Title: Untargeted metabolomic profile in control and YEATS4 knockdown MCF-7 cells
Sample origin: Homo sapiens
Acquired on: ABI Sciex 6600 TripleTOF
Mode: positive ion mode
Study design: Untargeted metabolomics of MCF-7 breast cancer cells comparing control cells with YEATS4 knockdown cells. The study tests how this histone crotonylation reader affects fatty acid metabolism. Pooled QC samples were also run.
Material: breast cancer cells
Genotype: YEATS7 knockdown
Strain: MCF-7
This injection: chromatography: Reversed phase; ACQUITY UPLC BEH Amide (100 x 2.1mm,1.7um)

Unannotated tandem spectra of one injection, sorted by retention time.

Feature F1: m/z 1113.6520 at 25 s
1113.6460; 1.000 | 606.3141; 0.438 | 633.3412; 0.438 | 1015.6729; 0.292 | 42.9724; 0.146 | 49.9151; 0.146 | 84.0173; 0.146 | 150.0051; 0.146 | 250.9124; 0.146 | 272.9729; 0.146 | 307.9085; 0.146 | 324.0655; 0.146 | 332.7448; 0.146 | 363.9641; 0.146

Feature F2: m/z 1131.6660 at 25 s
1131.6666; 1.000 | 606.3141; 0.426 | 633.3412; 0.325 | 1113.6554; 0.209 | 1033.6583; 0.084 | 1040.7416; 0.084 | 1051.7196; 0.084 | 180.9202; 0.042 | 234.8342; 0.042 | 251.0037; 0.042 | 319.8593; 0.042 | 361.4455; 0.042 | 365.6579; 0.042 | 501.8169; 0.042

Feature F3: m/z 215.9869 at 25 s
134.0018; 1.000 | 106.0257; 0.183 | 90.0285; 0.122 | 106.9916; 0.122 | 136.0135; 0.122 | 63.0197; 0.061 | 70.9927; 0.061 | 95.9979; 0.061 | 114.9579; 0.061 | 125.0452; 0.061 | 132.9886; 0.061 | 134.9927; 0.061 | 137.9922; 0.061 | 141.9776; 0.061

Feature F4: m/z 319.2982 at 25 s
89.0646; 1.000 | 45.0344; 0.942 | 57.0724; 0.565 | 43.0572; 0.377 | 71.0927; 0.377 | 85.1055; 0.377 | 157.0537; 0.377 | 54.9301; 0.188 | 83.0873; 0.188 | 91.0544; 0.188 | 95.0864; 0.188 | 115.0228; 0.188 | 133.0901; 0.188 | 134.0143; 0.188

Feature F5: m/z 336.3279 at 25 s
89.0606; 1.000 | 45.0344; 0.605 | 71.0868; 0.518 | 81.0730; 0.379 | 57.0713; 0.305 | 95.0905; 0.305 | 69.0727; 0.244 | 83.0873; 0.244 | 85.1042; 0.244 | 97.1032; 0.244 | 135.1212; 0.244 | 151.1036; 0.244 | 67.0553; 0.183 | 107.0858; 0.183

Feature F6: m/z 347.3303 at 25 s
89.0619; 1.000 | 56.9938; 0.667 | 105.0738; 0.667 | 43.0360; 0.333 | 46.8990; 0.333 | 71.0868; 0.333 | 85.1003; 0.333 | 95.0905; 0.333 | 97.0977; 0.333 | 98.9832; 0.333 | 141.0329; 0.333 | 155.9250; 0.333 | 173.1456; 0.333 | 250.2005; 0.333

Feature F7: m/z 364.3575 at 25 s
45.0344; 1.000 | 89.0646; 1.000 | 46.0645; 0.500 | 57.0692; 0.500 | 109.1080; 0.500 | 151.1053; 0.500 | 153.0985; 0.500 | 43.0554; 0.250 | 69.9044; 0.250 | 71.0844; 0.250 | 72.0915; 0.250 | 90.0634; 0.250 | 97.0534; 0.250 | 107.0698; 0.250

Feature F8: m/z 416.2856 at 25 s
89.0606; 1.000 | 151.0984; 0.986 | 133.0901; 0.392 | 319.2940; 0.257 | 85.1029; 0.221 | 57.0713; 0.153 | 71.0880; 0.153 | 45.0382; 0.115 | 169.2035; 0.115 | 43.0544; 0.076 | 63.0455; 0.076 | 99.1175; 0.076 | 107.0727; 0.076 | 111.0469; 0.076

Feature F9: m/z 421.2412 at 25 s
341.2792; 1.000 | 71.0832; 0.059 | 151.0967; 0.059 | 57.0724; 0.030 | 88.0397; 0.030 | 107.0712; 0.030 | 141.0612; 0.030 | 180.9070; 0.030 | 228.9193; 0.030 | 254.9242; 0.030 | 294.1570; 0.030 | 304.3701; 0.030 | 319.2966; 0.030 | 321.0241; 0.030

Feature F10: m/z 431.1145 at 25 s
431.1120; 1.000 | 261.0323; 0.983 | 337.0656; 0.270 | 185.0703; 0.067 | 257.1054; 0.065 | 375.1814; 0.058 | 215.9836; 0.041 | 153.0046; 0.025 | 319.1233; 0.025 | 341.2818; 0.025

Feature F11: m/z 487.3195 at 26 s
375.1895; 1.000 | 431.1150; 0.405 | 431.2404; 0.298 | 319.1208; 0.219 | 261.0346; 0.146 | 337.0605; 0.076 | 57.0734; 0.038 | 197.9730; 0.038 | 257.1009; 0.038 | 263.0616; 0.038 | 446.9717; 0.038

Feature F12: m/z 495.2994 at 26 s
351.1741; 1.000 | 375.1868; 0.321 | 253.2016; 0.256 | 495.3025; 0.158 | 109.1080; 0.119 | 121.1060; 0.119 | 149.1389; 0.119 | 431.2667; 0.119 | 69.0762; 0.079 | 97.0645; 0.079 | 115.0785; 0.079 | 147.1171; 0.079 | 157.1153; 0.079 | 397.3306; 0.079

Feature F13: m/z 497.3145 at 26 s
353.1891; 1.000 | 255.2160; 0.140 | 161.1324; 0.109 | 69.0727; 0.081 | 351.1768; 0.081 | 97.0700; 0.061 | 253.1949; 0.061 | 417.3629; 0.061 | 115.0846; 0.041 | 125.1039; 0.041 | 189.1689; 0.041 | 273.2237; 0.041 | 285.2731; 0.041 | 40.9434; 0.020

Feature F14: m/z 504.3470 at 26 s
431.2521; 1.000 | 375.1868; 0.739 | 487.3217; 0.561 | 353.1970; 0.067 | 319.1158; 0.053 | 378.1981; 0.040 | 71.0891; 0.027 | 161.1324; 0.027 | 239.1526; 0.027 | 377.2039; 0.027 | 407.3490; 0.027 | 497.3000; 0.027

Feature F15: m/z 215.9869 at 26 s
134.0002; 1.000 | 90.0298; 0.193 | 106.9872; 0.193 | 106.0271; 0.129 | 141.9692; 0.129 | 169.9636; 0.129 | 197.9465; 0.129 | 51.9150; 0.064 | 57.0545; 0.064 | 78.0288; 0.064 | 99.0328; 0.064 | 126.9602; 0.064 | 134.8621; 0.064 | 148.1022; 0.064

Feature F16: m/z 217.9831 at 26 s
138.0926; 1.000 | 134.0143; 0.400 | 136.0114; 0.400 | 155.9794; 0.400 | 66.9495; 0.200 | 90.0368; 0.200 | 109.0317; 0.200 | 110.0584; 0.200 | 137.0887; 0.200 | 139.0737; 0.200 | 142.0126; 0.200 | 145.0872; 0.200 | 160.0834; 0.200 | 176.0779; 0.200

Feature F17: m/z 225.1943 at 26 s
85.0640; 1.000 | 105.0393; 1.000 | 111.0810; 1.000 | 127.0765; 1.000 | 42.0041; 0.500 | 43.0572; 0.500 | 43.9443; 0.500 | 67.0633; 0.500 | 69.0972; 0.500 | 71.0500; 0.500 | 81.0756; 0.500 | 92.0536; 0.500 | 93.0622; 0.500 | 96.0839; 0.500

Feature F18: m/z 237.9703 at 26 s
126.0567; 1.000 | 136.0622; 0.800 | 59.0513; 0.600 | 87.0482; 0.400 | 125.0756; 0.400 | 57.0692; 0.200 | 65.0950; 0.200 | 81.0730; 0.200 | 101.0379; 0.200 | 108.0536; 0.200 | 109.0537; 0.200 | 127.0116; 0.200 | 147.0694; 0.200 | 151.0483; 0.200

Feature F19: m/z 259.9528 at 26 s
226.1254; 1.000 | 43.9387; 0.500 | 64.0774; 0.500 | 71.0489; 0.500 | 109.1036; 0.500 | 130.0499; 0.500 | 150.1601; 0.500 | 152.0431; 0.500 | 157.0431; 0.500 | 163.0864; 0.500 | 175.1207; 0.500 | 181.0942; 0.500 | 197.0447; 0.500 | 198.0640; 0.500

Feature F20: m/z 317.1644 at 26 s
147.0848; 1.000 | 205.0329; 0.602 | 57.0745; 0.481 | 119.0869; 0.481 | 149.0994; 0.481 | 237.1551; 0.361 | 41.0217; 0.120 | 66.0144; 0.120 | 83.0937; 0.120 | 91.0531; 0.120 | 113.0627; 0.120 | 121.0704; 0.120 | 146.9314; 0.120 | 159.1814; 0.120

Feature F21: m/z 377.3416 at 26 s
220.9732; 1.000 | 232.0814; 1.000 | 48.9970; 0.500 | 63.9548; 0.500 | 78.8849; 0.500 | 89.0394; 0.500 | 119.0118; 0.500 | 129.0502; 0.500 | 133.0869; 0.500 | 137.0640; 0.500 | 147.0848; 0.500 | 163.0469; 0.500 | 184.9174; 0.500 | 257.0739; 0.500

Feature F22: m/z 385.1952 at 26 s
263.0297; 1.000 | 93.0676; 0.275 | 154.9998; 0.275 | 262.0346; 0.275 | 81.0705; 0.183 | 273.0913; 0.183 | 290.0617; 0.183 | 291.0727; 0.183 | 295.2161; 0.183 | 357.0876; 0.183 | 84.0470; 0.092 | 91.0558; 0.092 | 109.0288; 0.092 | 115.0574; 0.092

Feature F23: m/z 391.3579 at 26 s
149.0273; 1.000 | 71.0868; 0.154 | 57.0713; 0.123 | 167.0423; 0.092 | 65.0406; 0.061 | 122.9410; 0.061 | 163.0864; 0.061 | 189.1380; 0.061 | 45.0363; 0.031 | 54.9729; 0.031 | 89.0593; 0.031 | 93.0283; 0.031 | 119.0869; 0.031 | 121.0287; 0.031

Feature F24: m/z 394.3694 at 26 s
45.0372; 1.000 | 71.0856; 0.667 | 43.0544; 0.333 | 85.1081; 0.333 | 89.0659; 0.333 | 107.0742; 0.333 | 111.1195; 0.333 | 113.0567; 0.333 | 133.0934; 0.333 | 149.0342; 0.333 | 162.0936; 0.333 | 174.9440; 0.333 | 175.9157; 0.333 | 208.9168; 0.333

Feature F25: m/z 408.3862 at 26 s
89.0659; 1.000 | 81.0389; 0.667 | 85.0666; 0.667 | 115.0650; 0.667 | 133.1096; 0.667 | 195.1220; 0.667 | 367.2075; 0.667 | 45.0344; 0.333 | 46.0692; 0.333 | 71.0856; 0.333 | 72.0832; 0.333 | 76.9251; 0.333 | 91.0772; 0.333 | 107.0712; 0.333

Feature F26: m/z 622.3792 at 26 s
136.0671; 1.000 | 169.8421; 0.400 | 385.1968; 0.400 | 407.2724; 0.400 | 72.9965; 0.200 | 78.9711; 0.200 | 85.0316; 0.200 | 118.0524; 0.200 | 119.0961; 0.200 | 259.9254; 0.200 | 285.1947; 0.200 | 338.2639; 0.200 | 343.3802; 0.200 | 349.1334; 0.200

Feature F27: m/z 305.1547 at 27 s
42.9944; 1.000 | 51.9646; 1.000 | 75.9389; 1.000 | 81.8800; 1.000 | 97.0680; 1.000 | 108.1488; 1.000 | 124.0289; 1.000 | 155.0623; 1.000 | 158.8316; 1.000 | 186.1040; 1.000 | 190.9801; 1.000 | 207.1561; 1.000 | 224.8043; 1.000 | 245.0687; 1.000

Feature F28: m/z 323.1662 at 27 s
81.0718; 1.000 | 95.0521; 1.000 | 97.0714; 1.000 | 119.0930; 1.000 | 139.9801; 1.000 | 41.0406; 0.500 | 55.0542; 0.500 | 71.0512; 0.500 | 83.0501; 0.500 | 99.0797; 0.500 | 107.0843; 0.500 | 109.1065; 0.500 | 111.0514; 0.500 | 121.1044; 0.500

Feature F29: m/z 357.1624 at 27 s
357.1620; 1.000 | 250.1716; 0.500 | 68.9337; 0.250 | 78.9861; 0.250 | 98.9021; 0.250 | 106.9099; 0.250 | 111.0780; 0.250 | 121.0720; 0.250 | 136.0638; 0.250 | 141.0696; 0.250 | 151.0120; 0.250 | 163.1277; 0.250 | 188.0591; 0.250 | 211.0572; 0.250

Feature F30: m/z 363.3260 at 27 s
45.0325; 1.000 | 89.0619; 1.000 | 113.0493; 1.000 | 123.0610; 1.000 | 237.0339; 1.000 | 67.0599; 0.500 | 71.0868; 0.500 | 73.0265; 0.500 | 73.9602; 0.500 | 74.8840; 0.500 | 107.0625; 0.500 | 109.0919; 0.500 | 122.8989; 0.500 | 133.0901; 0.500

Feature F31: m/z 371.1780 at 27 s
129.0565; 1.000 | 101.0605; 0.526 | 263.0229; 0.480 | 111.0469; 0.385 | 71.0903; 0.288 | 83.0514; 0.288 | 267.0082; 0.288 | 277.0561; 0.288 | 57.0724; 0.192 | 139.0853; 0.192 | 140.0299; 0.192 | 147.0711; 0.192 | 155.0016; 0.192 | 261.0323; 0.192

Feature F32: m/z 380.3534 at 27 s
89.0646; 1.000 | 45.0354; 0.667 | 71.0891; 0.667 | 85.1029; 0.667 | 44.0235; 0.333 | 48.0649; 0.333 | 60.0479; 0.333 | 63.0176; 0.333 | 73.0457; 0.333 | 75.0848; 0.333 | 101.0620; 0.333 | 111.0455; 0.333 | 116.0742; 0.333 | 129.0582; 0.333

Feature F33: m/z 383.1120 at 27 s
261.0300; 1.000 | 383.1116; 0.344 | 289.0645; 0.193 | 355.0748; 0.143 | 273.1006; 0.076 | 109.0332; 0.046 | 153.0046; 0.046 | 197.0684; 0.046 | 271.0884; 0.046 | 274.1141; 0.046 | 302.1357; 0.034 | 169.0646; 0.023 | 215.0284; 0.023 | 232.0921; 0.023

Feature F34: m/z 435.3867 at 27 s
261.0323; 1.000 | 383.1144; 0.800 | 264.0312; 0.400 | 289.0573; 0.400 | 355.0800; 0.400 | 53.9203; 0.200 | 98.9790; 0.200 | 117.8738; 0.200 | 121.0349; 0.200 | 135.9688; 0.200 | 150.0275; 0.200 | 155.0768; 0.200 | 181.9822; 0.200 | 187.1524; 0.200

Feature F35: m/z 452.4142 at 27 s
57.0692; 1.000 | 136.0638; 1.000 | 85.1016; 0.667 | 89.0659; 0.667 | 133.0950; 0.667 | 411.1046; 0.667 | 71.0927; 0.333 | 141.1648; 0.333 | 147.0882; 0.333 | 151.1053; 0.333 | 167.1168; 0.333 | 189.0317; 0.333 | 191.8477; 0.333 | 239.1656; 0.333

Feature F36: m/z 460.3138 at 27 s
89.0606; 1.000 | 133.0885; 1.000 | 195.1259; 1.000 | 363.3316; 0.995 | 45.0344; 0.400 | 57.0702; 0.400 | 85.1042; 0.400 | 177.1182; 0.400 | 257.2564; 0.400 | 56.9206; 0.200 | 71.0891; 0.200 | 73.0625; 0.200 | 74.9789; 0.200 | 99.1175; 0.200

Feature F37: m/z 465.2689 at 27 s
385.3071; 1.000 | 133.8484; 0.400 | 343.0339; 0.400 | 57.0724; 0.200 | 67.0403; 0.200 | 68.9011; 0.200 | 89.0580; 0.200 | 97.0589; 0.200 | 118.9351; 0.200 | 133.0982; 0.200 | 147.0302; 0.200 | 154.8144; 0.200 | 163.9562; 0.200 | 169.0591; 0.200

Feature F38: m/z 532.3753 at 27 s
143.0209; 1.000 | 435.3829; 0.623 | 329.2242; 0.302 | 105.0033; 0.242 | 133.0885; 0.242 | 239.1634; 0.242 | 45.0344; 0.182 | 89.0633; 0.121 | 115.0212; 0.121 | 161.0343; 0.121 | 294.1329; 0.121 | 391.3583; 0.121 | 71.0880; 0.061 | 73.0313; 0.061

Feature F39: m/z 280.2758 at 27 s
150.0327; 1.000 | 149.0256; 0.928 | 57.0713; 0.330 | 202.0534; 0.247 | 201.0458; 0.085 | 58.0747; 0.064 | 101.0648; 0.064 | 223.9812; 0.064 | 81.0705; 0.043 | 93.0703; 0.043 | 121.0349; 0.043 | 196.9796; 0.043 | 43.0194; 0.021 | 55.0563; 0.021

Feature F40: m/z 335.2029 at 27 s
95.0877; 1.000 | 149.0291; 1.000 | 57.0713; 0.800 | 69.0738; 0.600 | 81.0756; 0.600 | 43.0563; 0.400 | 55.0521; 0.400 | 71.0891; 0.400 | 83.0860; 0.400 | 85.0653; 0.400 | 93.0744; 0.400 | 101.0648; 0.400 | 107.0916; 0.400 | 109.1051; 0.400

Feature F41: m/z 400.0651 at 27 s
136.0655; 1.000 | 331.8840; 0.721 | 306.0224; 0.541 | 108.9129; 0.361 | 358.8931; 0.361 | 400.0695; 0.361 | 69.0703; 0.180 | 71.0275; 0.180 | 72.8836; 0.180 | 111.0499; 0.180 | 113.0537; 0.180 | 130.0547; 0.180 | 183.1443; 0.180 | 196.0674; 0.180

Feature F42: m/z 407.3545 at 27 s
45.0354; 1.000 | 74.0739; 1.000 | 85.0977; 1.000 | 89.0659; 1.000 | 129.8545; 1.000 | 135.0885; 1.000 | 139.0588; 1.000 | 149.1372; 1.000 | 167.0896; 1.000 | 177.0658; 1.000 | 205.1134; 1.000 | 231.1724; 1.000 | 237.0145; 1.000 | 314.6602; 1.000

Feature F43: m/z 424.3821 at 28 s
89.0619; 1.000 | 133.0918; 0.539 | 45.0354; 0.431 | 71.0880; 0.431 | 57.0713; 0.323 | 239.1613; 0.323 | 85.1068; 0.215 | 59.0480; 0.108 | 73.0661; 0.108 | 97.1018; 0.108 | 99.1175; 0.108 | 103.0810; 0.108 | 113.1360; 0.108 | 135.1245; 0.108

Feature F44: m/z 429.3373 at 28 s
429.3397; 1.000 | 136.0638; 0.400 | 113.0612; 0.200 | 126.0646; 0.200 | 156.0356; 0.200 | 172.9035; 0.200 | 205.7620; 0.200 | 271.7761; 0.200 | 272.1168; 0.200 | 309.9389; 0.200 | 310.7064; 0.200 | 322.2087; 0.200 | 323.1781; 0.200 | 347.0594; 0.200

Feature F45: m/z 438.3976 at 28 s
89.0646; 1.000 | 136.0622; 1.000 | 429.3368; 1.000 | 48.9645; 0.500 | 71.0880; 0.500 | 133.0885; 0.500 | 135.1212; 0.500 | 141.0663; 0.500 | 183.1881; 0.500 | 187.1505; 0.500 | 194.0105; 0.500 | 239.1700; 0.500 | 251.0014; 0.500 | 308.2613; 0.500

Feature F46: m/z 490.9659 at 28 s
264.9615; 1.000 | 342.9402; 0.400 | 96.9164; 0.200 | 165.1569; 0.200 | 166.9316; 0.200 | 200.1501; 0.200 | 217.2598; 0.200 | 245.9418; 0.200 | 248.9905; 0.200 | 281.7897; 0.200 | 289.8176; 0.200 | 290.7155; 0.200 | 304.3088; 0.200 | 314.8422; 0.200

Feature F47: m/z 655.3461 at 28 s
655.3549; 1.000 | 599.2684; 0.421 | 543.2211; 0.154 | 181.0318; 0.077 | 356.1189; 0.052 | 369.1922; 0.052 | 105.0767; 0.026 | 139.0322; 0.026 | 166.9588; 0.026 | 200.9980; 0.026 | 264.9637; 0.026 | 282.0493; 0.026 | 283.0036; 0.026 | 297.7691; 0.026

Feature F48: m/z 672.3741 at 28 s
655.3405; 1.000 | 599.2925; 0.140 | 468.0637; 0.070 | 648.6694; 0.070 | 653.3417; 0.070 | 45.0222; 0.035 | 89.0619; 0.035 | 169.9264; 0.035 | 176.8097; 0.035 | 198.2420; 0.035 | 222.0148; 0.035 | 229.7387; 0.035 | 247.1997; 0.035 | 265.1194; 0.035

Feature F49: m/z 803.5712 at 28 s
649.5431; 1.000 | 655.3441; 0.720 | 786.5439; 0.365 | 339.3011; 0.274 | 121.1029; 0.183 | 458.2734; 0.183 | 60.9366; 0.091 | 162.0399; 0.091 | 293.2442; 0.091 | 311.2591; 0.091 | 314.7400; 0.091 | 333.9970; 0.091 | 353.8973; 0.091 | 477.9422; 0.091

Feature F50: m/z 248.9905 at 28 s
62.9762; 1.000 | 123.0480; 0.500 | 71.0424; 0.250 | 84.0393; 0.250 | 119.0115; 0.250 | 129.0254; 0.250 | 162.0248; 0.250 | 190.8461; 0.250 | 159.8090; 0.214 | 159.9813; 0.214 | 167.2084; 0.214 | 169.0159; 0.214 | 170.2129; 0.214 | 172.0328; 0.214

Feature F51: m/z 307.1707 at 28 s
69.0703; 1.000 | 67.0541; 0.732 | 135.1228; 0.633 | 81.0705; 0.544 | 93.0717; 0.539 | 57.0341; 0.490 | 55.0542; 0.482 | 101.0620; 0.395 | 95.0877; 0.381 | 71.0880; 0.360 | 109.1021; 0.317 | 121.1044; 0.259 | 79.0548; 0.232 | 97.0645; 0.232

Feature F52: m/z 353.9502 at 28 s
285.9072; 1.000 | 340.9288; 0.367 | 341.9208; 0.297 | 313.9152; 0.237 | 109.1021; 0.178 | 121.1060; 0.178 | 312.9150; 0.178 | 56.0871; 0.119 | 69.0703; 0.119 | 83.0873; 0.119 | 99.0825; 0.119 | 67.0564; 0.059 | 79.0573; 0.059 | 96.0219; 0.059

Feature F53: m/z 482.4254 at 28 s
133.0836; 1.000 | 283.1833; 1.000 | 465.3949; 1.000 | 45.0391; 0.500 | 92.1048; 0.500 | 104.0406; 0.500 | 123.0812; 0.500 | 128.9560; 0.500 | 151.0362; 0.500 | 177.1219; 0.500 | 201.9695; 0.500 | 227.2087; 0.500 | 231.1980; 0.500 | 234.1993; 0.500

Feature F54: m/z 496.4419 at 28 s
89.0593; 1.000 | 133.0869; 0.917 | 177.1200; 0.367 | 283.1880; 0.367 | 479.3996; 0.367 | 45.0372; 0.183 | 57.0734; 0.183 | 71.0880; 0.183 | 73.0625; 0.183 | 87.9672; 0.183 | 101.0139; 0.183 | 113.1374; 0.183 | 126.8690; 0.183 | 131.0777; 0.183

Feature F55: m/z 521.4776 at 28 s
327.8969; 1.000 | 55.9788; 0.500 | 73.0061; 0.500 | 83.0834; 0.500 | 89.0805; 0.500 | 99.1203; 0.500 | 105.8937; 0.500 | 111.1136; 0.500 | 138.9510; 0.500 | 149.0891; 0.500 | 177.1126; 0.500 | 208.9148; 0.500 | 240.8072; 0.500 | 244.7377; 0.500

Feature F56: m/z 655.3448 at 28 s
599.2787; 1.000 | 638.1498; 0.604 | 369.1976; 0.302 | 521.2657; 0.302 | 550.5270; 0.302 | 55.0490; 0.151 | 120.1428; 0.151 | 127.1526; 0.151 | 149.8675; 0.151 | 199.2564; 0.151 | 223.8824; 0.151 | 227.9062; 0.151 | 256.0227; 0.151 | 272.9659; 0.151

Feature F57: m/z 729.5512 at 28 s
575.5290; 1.000 | 655.3405; 0.206 | 265.2567; 0.083 | 599.2890; 0.083 | 729.5505; 0.083 | 87.0351; 0.041 | 152.8222; 0.041 | 170.0931; 0.041 | 172.1706; 0.041 | 193.9792; 0.041 | 206.0080; 0.041 | 225.0215; 0.041 | 231.1296; 0.041 | 232.7327; 0.041

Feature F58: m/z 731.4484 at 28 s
731.4421; 1.000 | 577.5469; 0.258 | 575.5459; 0.091 | 569.3422; 0.068 | 385.2961; 0.046 | 729.4366; 0.046 | 69.0458; 0.023 | 137.8895; 0.023 | 163.1187; 0.023 | 182.1263; 0.023 | 213.1674; 0.023 | 275.7150; 0.023 | 315.9379; 0.023 | 326.3210; 0.023

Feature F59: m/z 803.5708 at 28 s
731.4573; 1.000 | 649.5431; 0.741 | 577.5165; 0.447 | 311.2615; 0.298 | 339.3141; 0.298 | 458.2794; 0.298 | 564.2365; 0.298 | 786.5479; 0.298 | 72.9292; 0.149 | 97.1060; 0.149 | 141.1247; 0.149 | 145.1092; 0.149 | 164.0498; 0.149 | 169.1066; 0.149

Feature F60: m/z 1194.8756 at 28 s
1194.8696; 1.000 | 953.5849; 0.013 | 897.5175; 0.010 | 841.4519; 0.009 | 785.4014; 0.008 | 1177.8453; 0.006 | 731.4345; 0.006 | 729.3228; 0.005
